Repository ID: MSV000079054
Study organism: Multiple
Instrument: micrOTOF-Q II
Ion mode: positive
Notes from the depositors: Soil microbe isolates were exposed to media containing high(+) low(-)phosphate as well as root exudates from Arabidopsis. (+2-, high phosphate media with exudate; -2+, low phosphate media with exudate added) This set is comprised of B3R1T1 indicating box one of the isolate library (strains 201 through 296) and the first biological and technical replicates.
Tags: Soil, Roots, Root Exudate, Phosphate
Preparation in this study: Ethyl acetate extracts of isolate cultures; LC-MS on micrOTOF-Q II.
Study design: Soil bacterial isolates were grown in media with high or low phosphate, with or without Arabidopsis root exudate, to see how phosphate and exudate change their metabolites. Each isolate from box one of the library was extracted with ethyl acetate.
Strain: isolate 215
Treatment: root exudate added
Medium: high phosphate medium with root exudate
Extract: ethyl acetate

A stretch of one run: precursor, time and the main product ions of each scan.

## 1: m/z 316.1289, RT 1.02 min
[154.0157, 137]
[163.1141, 181]
[197.0844, 158]
[217.0280, 71]
[258.8951, 57]
[260.0590, 999]
[261.0584, 290]
[262.0555, 482]
[278.9078, 128]
[294.9242, 82]
[295.9122, 62]
[296.9134, 80]
[300.0899, 80]
[312.9283, 192]

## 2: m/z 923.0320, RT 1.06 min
[250.9065, 111]
[256.9714, 115]
[321.9231, 226]
[341.9331, 129]
[375.0525, 146]
[433.9568, 164]
[453.9401, 153]
[543.9550, 153]
[545.9470, 125]
[563.9852, 181]
[565.9644, 498]
[566.9490, 237]
[655.9941, 136]
[676.0124, 115]
[677.9795, 487]
[678.9794, 251]
[789.9927, 501]
[923.0189, 999]

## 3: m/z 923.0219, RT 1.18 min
[175.9892, 140]
[229.9196, 153]
[254.9787, 201]
[319.9365, 131]
[321.9217, 166]
[341.9336, 135]
[342.9073, 157]
[431.9476, 188]
[433.9322, 157]
[452.9644, 135]
[543.9480, 153]
[545.9733, 214]
[563.9724, 345]
[565.9514, 410]
[677.9676, 903]
[789.9855, 899]
[791.0063, 209]
[923.0081, 999]

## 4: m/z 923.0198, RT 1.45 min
[247.9302, 130]
[249.9242, 176]
[315.9466, 159]
[321.9301, 554]
[342.9264, 134]
[411.9475, 159]
[433.9373, 193]
[453.9422, 264]
[454.9355, 306]
[545.9487, 180]
[565.9496, 407]
[566.9545, 143]
[657.9764, 168]
[677.9645, 663]
[678.9681, 281]
[789.9868, 928]
[791.0032, 277]
[923.0134, 999]

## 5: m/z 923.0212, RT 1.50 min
[250.9130, 155]
[299.9270, 163]
[319.9358, 214]
[321.9311, 299]
[339.9422, 159]
[431.9548, 198]
[453.9412, 272]
[454.9341, 140]
[543.9662, 155]
[565.9705, 295]
[655.9589, 148]
[659.6047, 155]
[677.9736, 898]
[678.9609, 152]
[697.9686, 140]
[789.9893, 999]
[790.9894, 159]
[923.0173, 840]

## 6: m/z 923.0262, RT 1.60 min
[299.9274, 161]
[321.9291, 189]
[433.9464, 124]
[451.9428, 179]
[453.9550, 142]
[543.9569, 204]
[544.9574, 118]
[545.9684, 210]
[563.9651, 102]
[565.9623, 328]
[566.9557, 111]
[655.9827, 111]
[657.9814, 145]
[677.9792, 622]
[679.0034, 130]
[789.9907, 588]
[790.9938, 102]
[923.0131, 999]

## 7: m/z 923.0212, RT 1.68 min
[321.9441, 131]
[341.9399, 151]
[413.9425, 182]
[451.9541, 125]
[453.9497, 225]
[532.7214, 168]
[543.9767, 175]
[545.9594, 283]
[563.9570, 148]
[565.9620, 653]
[566.9741, 108]
[657.9879, 215]
[670.7546, 131]
[677.9763, 414]
[678.9853, 125]
[789.9920, 999]
[790.9996, 114]
[923.0145, 885]

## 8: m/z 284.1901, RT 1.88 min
[123.1155, 222]
[126.0570, 44]
[143.0971, 211]
[145.0504, 527]
[171.1308, 69]
[191.1298, 69]
[191.9077, 55]
[202.1090, 999]
[203.1160, 166]
[204.9515, 61]
[228.1270, 81]
[243.1465, 234]
[244.9464, 66]
[245.1274, 42]
[249.1044, 108]
[257.9403, 66]
[267.0903, 40]
[269.9333, 58]

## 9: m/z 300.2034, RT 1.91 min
[123.1191, 264]
[128.1110, 82]
[145.0500, 443]
[159.0712, 151]
[165.1122, 72]
[193.1416, 642]
[202.1099, 999]
[203.1094, 118]
[216.1295, 610]
[217.1284, 122]
[220.9959, 74]
[224.9007, 79]
[228.1304, 106]
[234.1887, 102]
[239.1212, 77]
[240.1475, 79]
[260.9178, 72]
[283.1069, 120]

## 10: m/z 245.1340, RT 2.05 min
[120.0793, 210]
[141.0221, 72]
[153.0665, 50]
[154.0735, 467]
[163.0715, 81]
[172.1059, 86]
[174.1113, 76]
[176.8924, 114]
[196.0957, 69]
[217.1453, 69]
[219.1346, 110]
[223.1225, 69]
[224.1495, 141]
[228.1432, 482]
[237.1450, 999]
[239.9387, 103]

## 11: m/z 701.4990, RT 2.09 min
[429.7639, 9]
[436.0638, 9]
[458.9047, 9]
[466.3495, 10]
[570.8513, 9]
[624.7960, 9]
[636.7603, 6]
[701.4917, 999]

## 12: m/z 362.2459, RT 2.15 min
[234.1770, 92]
[245.1400, 94]
[252.8650, 100]
[284.8582, 115]
[292.8790, 130]
[320.8961, 90]
[332.7131, 117]
[333.2171, 157]
[337.0028, 96]
[341.2154, 364]
[341.7356, 92]
[342.2278, 140]
[350.2269, 495]
[350.7256, 328]
[359.2332, 999]
[359.7293, 836]
[360.2340, 220]
[362.2425, 98]

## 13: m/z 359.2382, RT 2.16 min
[237.1442, 143]
[259.1407, 55]
[270.1787, 60]
[300.1878, 69]
[305.1958, 58]
[309.2100, 53]
[309.7131, 51]
[323.2143, 199]
[332.2226, 259]
[332.7214, 153]
[333.2177, 78]
[334.2112, 54]
[341.2217, 612]
[341.7247, 207]
[342.2159, 75]
[350.2266, 999]
[350.7276, 604]
[351.2413, 58]

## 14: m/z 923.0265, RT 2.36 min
[229.9244, 294]
[247.9330, 182]
[321.9366, 369]
[362.9348, 191]
[413.9418, 215]
[433.9406, 149]
[453.9433, 145]
[454.9293, 126]
[543.9739, 177]
[565.9600, 443]
[566.9708, 271]
[655.9817, 224]
[657.9607, 126]
[677.9756, 999]
[678.9619, 168]
[789.9831, 574]
[921.5200, 252]
[923.0135, 859]

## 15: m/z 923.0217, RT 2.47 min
[229.9314, 123]
[248.9145, 123]
[319.9368, 182]
[339.1287, 140]
[340.9071, 178]
[341.9371, 237]
[453.9459, 190]
[454.9414, 419]
[526.8359, 178]
[543.9615, 140]
[565.9593, 284]
[646.0709, 169]
[675.9872, 144]
[677.9843, 529]
[700.5953, 165]
[725.6175, 178]
[789.9825, 999]
[790.9699, 165]

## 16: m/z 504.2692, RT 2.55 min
[344.3761, 12]
[381.2265, 12]
[402.7682, 11]
[406.1269, 11]
[422.2311, 21]
[424.2468, 22]
[442.2545, 25]
[450.2446, 12]
[452.2383, 12]
[458.2671, 13]
[460.2642, 23]
[461.2578, 19]
[468.2386, 33]
[469.2435, 21]
[486.2526, 174]
[487.2596, 75]
[488.2963, 23]
[504.2631, 999]

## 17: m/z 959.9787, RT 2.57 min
[337.2517, 79]
[412.2843, 99]
[413.2744, 68]
[471.2837, 86]
[486.2432, 68]
[487.2658, 72]
[488.2957, 999]
[489.2979, 857]
[490.3015, 364]
[491.3019, 131]
[496.2751, 108]
[496.7728, 147]
[497.2745, 62]
[504.2578, 771]
[505.2635, 318]
[506.2731, 75]
[510.2713, 234]
[522.2591, 79]

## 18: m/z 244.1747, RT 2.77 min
[141.9927, 189]
[159.0689, 999]
[172.0755, 116]
[172.9190, 177]
[173.0816, 121]
[239.0804, 172]
[239.9288, 198]
[242.1588, 202]

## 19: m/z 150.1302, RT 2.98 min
[134.0966, 136]
[135.1025, 576]
[136.1040, 50]
[150.1295, 999]

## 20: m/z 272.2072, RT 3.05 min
[159.0702, 59]
[160.0724, 13]
[172.0782, 30]
[173.0852, 7]
[184.0789, 29]
[185.0847, 37]
[186.0909, 16]
[270.1864, 223]
[272.2033, 999]

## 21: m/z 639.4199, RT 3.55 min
[331.2163, 999]
[553.3104, 999]

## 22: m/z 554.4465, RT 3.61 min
[123.1181, 26]
[283.2674, 469]
[284.2717, 27]
[300.2869, 37]
[340.3237, 999]
[341.3266, 204]
[342.3298, 90]
[366.3341, 40]
[551.3560, 222]
[552.3583, 90]
[554.4423, 188]

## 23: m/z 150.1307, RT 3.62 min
[120.0831, 40]
[134.0943, 174]
[135.1051, 752]
[136.1097, 124]
[150.1302, 999]

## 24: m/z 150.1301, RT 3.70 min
[120.0795, 39]
[134.0970, 59]
[135.1058, 492]
[136.1079, 81]
[150.1299, 999]

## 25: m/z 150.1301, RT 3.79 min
[120.0799, 36]
[134.0968, 135]
[135.1053, 646]
[136.1109, 60]
[150.1292, 999]

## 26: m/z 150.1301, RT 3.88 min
[120.0788, 36]
[134.0963, 151]
[135.1038, 659]
[136.1049, 94]
[150.1276, 999]

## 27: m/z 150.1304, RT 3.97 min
[120.0804, 20]
[128.0208, 20]
[134.0949, 71]
[135.1059, 489]
[136.1092, 65]
[150.1286, 999]

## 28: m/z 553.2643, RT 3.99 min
[409.1707, 110]
[419.1788, 999]
[420.1755, 163]
[550.3557, 97]
[550.5906, 85]

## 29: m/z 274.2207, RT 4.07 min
[242.1545, 24]
[244.1616, 21]
[258.1868, 142]
[259.1931, 182]
[260.1955, 35]
[272.1979, 21]
[274.2202, 999]

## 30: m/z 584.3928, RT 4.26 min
[479.2532, 999]
[581.3625, 625]
[582.3701, 724]

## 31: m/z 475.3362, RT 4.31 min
[250.0621, 219]
[306.1245, 555]
[307.1303, 144]
[313.2050, 51]
[362.1890, 999]
[363.1920, 165]
[364.1912, 33]
[418.2490, 196]
[419.2473, 70]
[456.4357, 30]
[472.2609, 110]
[473.3554, 30]

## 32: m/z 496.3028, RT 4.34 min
[226.9564, 15]
[331.1987, 9]
[338.2251, 13]
[368.3420, 12]
[493.2946, 8]
[493.7598, 8]
[494.2689, 20]
[494.4403, 8]
[496.2973, 999]

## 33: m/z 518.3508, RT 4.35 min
[363.1791, 241]
[364.1805, 482]
[446.4344, 233]
[475.3322, 233]
[477.3548, 241]
[479.2347, 284]
[481.5016, 336]
[515.3942, 999]
[516.7706, 344]

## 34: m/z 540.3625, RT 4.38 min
[441.2129, 119]
[442.2120, 34]
[496.2950, 113]
[497.2786, 999]
[498.2847, 248]
[499.2842, 87]
[537.3762, 27]
[538.8369, 37]

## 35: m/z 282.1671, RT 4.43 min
[120.0488, 159]
[169.0842, 99]
[183.0679, 138]
[198.0937, 86]
[226.1013, 999]
[227.0962, 120]

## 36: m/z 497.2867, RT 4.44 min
[269.1143, 43]
[311.2880, 67]
[322.8757, 50]
[370.3693, 29]
[385.1522, 46]
[441.2174, 253]
[479.3605, 40]
[494.2882, 43]
[494.4903, 29]
[497.2815, 999]

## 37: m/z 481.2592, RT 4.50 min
[337.1460, 20]
[479.2635, 999]

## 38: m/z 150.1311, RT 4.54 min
[120.0797, 47]
[121.0827, 28]
[122.0957, 27]
[134.0958, 158]
[135.1029, 593]
[136.1074, 120]
[148.1127, 19]
[150.1284, 999]

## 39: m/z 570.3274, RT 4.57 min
[158.9644, 442]
[277.1837, 730]
[279.1947, 999]
[322.8799, 701]
[327.1642, 250]
[344.8489, 375]
[402.1237, 403]
[554.5539, 240]
[567.3353, 250]
[567.4369, 547]
[568.3622, 624]
[568.5924, 250]
[570.3215, 720]

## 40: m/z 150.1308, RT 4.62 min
[120.0788, 21]
[134.0957, 100]
[135.1052, 687]
[136.1104, 82]
[150.1288, 999]

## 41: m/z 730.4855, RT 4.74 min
[537.3041, 94]
[596.2934, 74]
[596.7869, 92]
[648.7137, 94]
[685.4485, 144]
[686.4394, 131]
[695.4938, 57]
[727.5128, 77]
[728.4894, 105]
[730.4768, 999]

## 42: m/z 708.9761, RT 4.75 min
[481.7788, 681]
[665.5053, 795]
[705.1763, 999]
[705.5125, 704]
[706.5091, 704]

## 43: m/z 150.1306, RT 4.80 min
[120.0825, 35]
[121.0853, 21]
[134.0987, 76]
[135.1046, 576]
[136.1073, 74]
[150.1283, 999]

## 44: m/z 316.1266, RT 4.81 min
[135.0861, 19]
[141.0189, 19]
[154.0162, 16]
[163.1105, 28]
[197.0827, 25]
[217.0236, 32]
[244.0518, 17]
[260.0617, 727]
[261.0674, 113]
[262.0565, 217]
[273.0962, 21]
[286.2126, 47]
[300.1000, 59]
[300.2433, 124]
[301.0962, 17]
[301.2386, 78]
[302.2373, 26]
[316.1240, 999]

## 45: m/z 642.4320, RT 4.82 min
[498.3643, 10]
[586.3453, 8]
[589.2596, 10]
[603.4767, 7]
[605.4954, 6]
[611.5950, 10]
[639.0312, 7]
[639.4105, 18]
[639.5380, 15]
[640.4088, 15]
[640.6170, 11]
[642.4243, 999]

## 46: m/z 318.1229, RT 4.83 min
[154.0134, 136]
[156.0063, 38]
[163.1108, 55]
[197.0864, 44]
[223.0901, 42]
[237.1137, 45]
[260.0617, 999]
[261.0636, 157]
[262.0570, 292]
[263.0581, 70]
[286.2129, 45]
[300.0850, 45]
[300.2346, 70]
[301.0981, 52]
[301.2470, 54]
[316.1234, 766]
[316.2656, 764]
[318.1187, 470]

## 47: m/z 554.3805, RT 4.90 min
[150.1257, 9]
[270.2853, 7]
[551.3282, 83]
[551.6050, 10]
[552.3326, 32]
[552.5289, 19]
[554.3745, 999]

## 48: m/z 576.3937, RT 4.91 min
[288.9161, 21]
[394.3000, 15]
[508.3539, 14]
[523.2717, 27]
[533.3896, 18]
[534.3568, 17]
[537.4169, 25]
[572.5130, 22]
[573.4351, 14]
[573.5363, 28]
[574.1551, 15]
[574.5356, 29]
[574.8314, 14]
[576.3876, 999]

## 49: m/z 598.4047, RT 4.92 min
[294.1775, 231]
[312.3158, 222]
[329.2389, 324]
[361.2003, 342]
[382.8386, 248]
[392.3839, 324]
[430.1588, 486]
[431.2094, 367]
[463.2989, 376]
[496.3023, 359]
[497.2892, 384]
[554.3470, 717]
[556.4807, 231]
[595.3809, 299]
[595.5178, 222]
[596.6049, 999]

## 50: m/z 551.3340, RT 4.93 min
[161.1076, 155]
[270.2796, 165]
[290.1149, 100]
[301.1355, 141]
[413.2611, 796]
[414.2689, 155]
[495.2974, 227]
[507.2991, 286]
[508.2911, 148]
[509.3197, 100]
[548.3365, 155]
[549.3295, 114]
[551.3308, 999]

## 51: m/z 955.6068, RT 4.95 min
[259.1623, 54]
[413.2808, 53]
[420.6551, 54]
[495.2849, 60]
[583.5042, 35]
[602.7041, 72]
[637.3669, 53]
[675.3989, 60]
[836.3155, 71]
[870.4997, 38]
[951.5515, 39]
[952.5537, 48]
[953.2799, 49]
[953.6766, 999]

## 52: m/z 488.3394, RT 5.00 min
[280.9144, 297]
[308.9184, 380]
[330.8922, 357]
[347.1801, 452]
[447.2733, 333]
[449.2862, 999]
[450.2851, 369]
[484.2969, 476]
[485.3087, 678]
[486.4959, 392]

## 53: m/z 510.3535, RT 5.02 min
[209.0723, 175]
[466.3291, 153]
[467.3316, 171]
[470.3697, 109]
[471.2844, 128]
[484.3141, 197]
[485.3225, 139]
[507.3072, 682]
[507.4681, 237]
[508.3097, 332]
[508.4841, 259]
[510.3486, 999]

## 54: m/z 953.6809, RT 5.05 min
[158.9705, 841]
[259.1700, 999]
[436.7757, 473]
[482.2728, 964]
[495.3065, 648]
[497.3853, 719]
[561.3276, 438]
[637.3990, 683]
[653.4066, 683]
[661.3907, 876]
[675.3771, 473]
[677.3930, 858]
[678.3907, 736]
[843.4717, 508]
[901.4818, 719]
[923.5821, 526]
[951.5702, 701]

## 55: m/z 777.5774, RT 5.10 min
[320.8546, 27]
[362.8650, 54]
[439.3395, 24]
[510.2822, 23]
[550.7833, 23]
[773.5201, 27]
[774.5377, 58]
[775.5176, 33]
[776.0219, 44]
[777.5760, 999]

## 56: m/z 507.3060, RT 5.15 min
[256.9220, 193]
[301.2215, 276]
[371.1759, 276]
[441.2991, 255]
[463.3064, 999]
[464.3074, 393]
[465.3279, 710]
[466.3227, 269]
[467.3311, 648]
[468.3145, 255]
[469.3281, 248]
[483.3364, 413]
[505.3728, 579]

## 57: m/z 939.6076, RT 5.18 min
[219.1758, 57]
[220.1817, 5]
[259.1703, 25]
[260.1710, 6]
[301.1822, 9]
[583.3651, 6]
[631.3984, 20]
[632.4001, 5]
[637.4127, 14]
[639.4233, 11]
[659.3969, 6]
[661.4089, 63]
[662.4066, 22]
[663.4202, 6]
[937.5825, 111]
[939.5996, 999]

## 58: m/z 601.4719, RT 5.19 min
[328.1690, 282]
[329.1696, 22]
[386.7971, 31]
[561.4120, 28]
[563.4233, 35]
[598.2944, 27]
[598.3520, 31]
[598.6153, 25]
[599.3345, 23]
[599.4749, 29]
[601.4678, 999]

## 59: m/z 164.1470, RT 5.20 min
[134.0974, 151]
[135.1064, 199]
[136.1073, 62]
[148.1112, 53]
[149.1193, 211]
[164.1448, 999]

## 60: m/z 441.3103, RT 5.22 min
[172.1189, 46]
[315.1640, 94]
[397.3156, 52]
[399.3180, 104]
[438.3894, 76]
[439.3512, 714]
[441.3042, 999]

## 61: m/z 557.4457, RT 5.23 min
[150.1322, 66]
[270.2814, 74]
[308.9059, 53]
[311.2975, 144]
[312.8771, 92]
[330.8964, 82]
[362.8459, 78]
[536.4404, 51]
[553.4699, 58]
[554.5603, 166]
[555.4375, 144]
[557.4411, 999]

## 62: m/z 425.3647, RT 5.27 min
[407.2983, 48]
[423.3241, 999]

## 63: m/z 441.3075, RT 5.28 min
[315.1538, 30]
[408.3535, 30]
[422.2946, 44]
[423.3273, 40]
[425.3319, 31]
[437.3193, 435]
[438.3255, 999]
[438.7956, 46]
[439.3464, 431]
[441.3025, 578]

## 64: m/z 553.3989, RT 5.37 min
[150.1292, 126]
[245.1762, 61]
[298.3398, 124]
[311.2989, 95]
[379.1303, 53]
[483.3875, 103]
[550.6309, 972]
[551.3823, 402]
[551.6325, 734]
[553.3942, 999]

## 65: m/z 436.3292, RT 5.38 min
[380.2662, 396]
[393.3300, 602]
[433.3605, 587]
[434.3505, 999]

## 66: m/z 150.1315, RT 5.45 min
[120.0807, 25]
[134.0955, 70]
[135.1051, 569]
[136.1073, 63]
[150.1294, 999]

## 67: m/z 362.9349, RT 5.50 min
[158.9645, 999]
[361.3594, 324]

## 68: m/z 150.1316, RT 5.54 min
[120.0808, 20]
[121.0855, 21]
[122.0975, 12]
[134.0978, 97]
[135.1048, 566]
[136.1085, 107]
[150.1282, 999]

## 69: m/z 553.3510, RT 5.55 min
[226.9469, 25]
[244.1779, 27]
[245.1663, 30]
[270.2799, 28]
[298.3464, 70]
[311.2997, 26]
[441.2243, 26]
[478.9454, 30]
[492.6013, 24]
[497.2742, 260]
[498.2877, 79]
[499.2864, 28]
[550.6282, 999]
[551.3522, 26]
[551.6298, 570]

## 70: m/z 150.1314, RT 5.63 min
[120.0799, 14]
[121.0890, 18]
[134.0957, 89]
[135.1033, 571]
[136.1059, 63]
[150.1278, 999]

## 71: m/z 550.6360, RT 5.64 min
[244.1687, 208]
[298.3435, 999]
[419.2404, 278]
[479.3818, 173]
[481.3622, 215]
[483.3706, 229]
[547.4857, 222]

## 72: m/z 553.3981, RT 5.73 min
[263.1989, 39]
[312.1739, 21]
[313.1822, 999]
[314.1847, 142]
[315.1797, 47]
[550.6244, 63]
[551.6244, 32]

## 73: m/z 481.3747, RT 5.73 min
[263.1968, 216]
[264.2041, 79]
[312.1754, 31]
[313.1794, 97]
[479.3758, 75]
[481.3676, 999]

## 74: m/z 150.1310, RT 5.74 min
[120.0798, 41]
[121.0887, 28]
[134.0967, 121]
[135.1036, 595]
[136.1084, 58]
[150.1279, 999]
